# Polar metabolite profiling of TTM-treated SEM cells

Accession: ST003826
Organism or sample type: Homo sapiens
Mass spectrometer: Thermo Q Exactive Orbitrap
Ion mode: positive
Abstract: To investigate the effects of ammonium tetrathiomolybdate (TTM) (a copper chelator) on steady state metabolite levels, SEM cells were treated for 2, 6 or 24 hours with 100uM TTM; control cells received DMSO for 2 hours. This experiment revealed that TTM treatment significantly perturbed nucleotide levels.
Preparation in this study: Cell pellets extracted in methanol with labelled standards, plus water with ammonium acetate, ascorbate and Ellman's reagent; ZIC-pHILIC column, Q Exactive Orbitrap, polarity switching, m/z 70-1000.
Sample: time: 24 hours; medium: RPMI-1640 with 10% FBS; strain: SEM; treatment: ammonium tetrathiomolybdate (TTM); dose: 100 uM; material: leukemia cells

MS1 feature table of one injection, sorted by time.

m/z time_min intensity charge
130.045 9.51 1.5e5 -
530.174 9.51 1.4e5 -
196.082 9.51 1.3e5 -
360.151 9.51 1.2e5 -
115.039 9.53 3.6e5 -
538.137 9.53 3.3e5 -
391.175 9.53 3.2e5 -
88.040 9.53 2.8e5 -
119.090 9.53 2.2e5 -
365.108 9.53 2.0e5 -
131.034 9.53 2.0e5 -
245.114 9.53 1.6e5 -
358.125 9.53 1.6e5 -
281.106 9.53 1.6e5 -
97.029 9.53 1.5e5 -
243.062 9.53 1.5e5 -
252.138 9.53 1.5e5 -
153.071 9.53 1.5e5 -
357.082 9.53 1.4e5 -
268.082 9.53 1.3e5 -
296.077 9.53 1.1e5 -
380.120 9.55 7.2e5 -
164.056 9.55 6.8e5 -
340.029 9.55 5.3e5 -
110.057 9.55 4.5e5 -
238.046 9.55 3.8e5 -
148.066 9.55 3.2e5 -
146.166 9.55 2.9e5 -
528.158 9.55 2.7e5 -
234.051 9.55 1.9e5 -
343.115 9.55 1.9e5 -
103.059 9.55 1.8e5 -
107.054 9.55 1.8e5 -
155.107 9.55 1.7e5 -
312.129 9.55 1.4e5 -
286.249 9.55 1.1e5 -
395.162 9.56 3.4e5 -
253.112 9.56 2.1e5 -
164.092 9.56 1.7e5 -
339.109 9.56 1.6e5 -
313.144 9.56 1.6e5 -
275.040 9.58 1.6e5 -
341.099 9.58 1.6e5 -
516.155 9.60 3.6e5 -
263.050 9.60 1.9e5 -
401.141 9.60 1.9e5 -
170.118 9.60 1.8e5 -
247.141 9.60 1.4e5 -
379.088 9.60 1.3e5 -
283.093 9.60 1.1e5 -
184.067 9.62 6.6e5 -
203.067 9.62 6.0e5 -
427.107 9.62 3.4e5 -
236.113 9.62 2.6e5 -
89.108 9.62 2.0e5 -
277.056 9.62 1.5e5 -
261.072 9.62 1.4e5 -
153.103 9.64 1.4e5 -
294.055 9.64 1.3e5 -
215.103 9.64 1.3e5 -
156.042 9.66 3.1e5 -
145.170 9.66 3.0e5 -
178.123 9.66 2.2e5 -
128.144 9.66 1.5e5 -
326.088 9.66 1.3e5 -
482.406 9.66 1.1e5 -
328.104 9.66 1.1e5 -
710.119 9.68 6.6e5 -
691.140 9.68 3.3e5 -
137.071 9.68 1.2e5 -
355.012 9.70 2.6e5 -
185.045 9.70 1.9e5 -
296.132 9.70 1.7e5 -
221.114 9.70 1.6e5 -
92.047 9.70 1.6e5 -
139.056 9.72 7.6e5 -
273.072 9.72 3.8e5 -
376.028 9.72 3.4e5 -
192.051 9.72 3.2e5 -
274.069 9.72 2.1e5 -
716.159 9.72 2.0e5 -
137.058 9.72 1.3e5 -
315.081 9.74 3.9e5 -
530.056 9.74 3.3e5 -
563.124 9.74 3.3e5 -
203.056 9.74 1.7e5 -
288.108 9.74 1.5e5 -
129.103 9.74 1.5e5 -
184.090 9.74 1.5e5 -
430.039 9.74 1.3e5 -
134.045 9.76 5.2e5 -
543.028 9.76 3.6e5 -
224.056 9.76 1.7e5 -
193.134 9.76 1.6e5 -
434.130 9.76 1.6e5 -
426.125 9.76 1.5e5 -
182.045 9.78 2.7e5 -
287.124 9.78 2.0e5 -
289.054 9.78 1.7e5 -
309.080 9.78 1.6e5 -
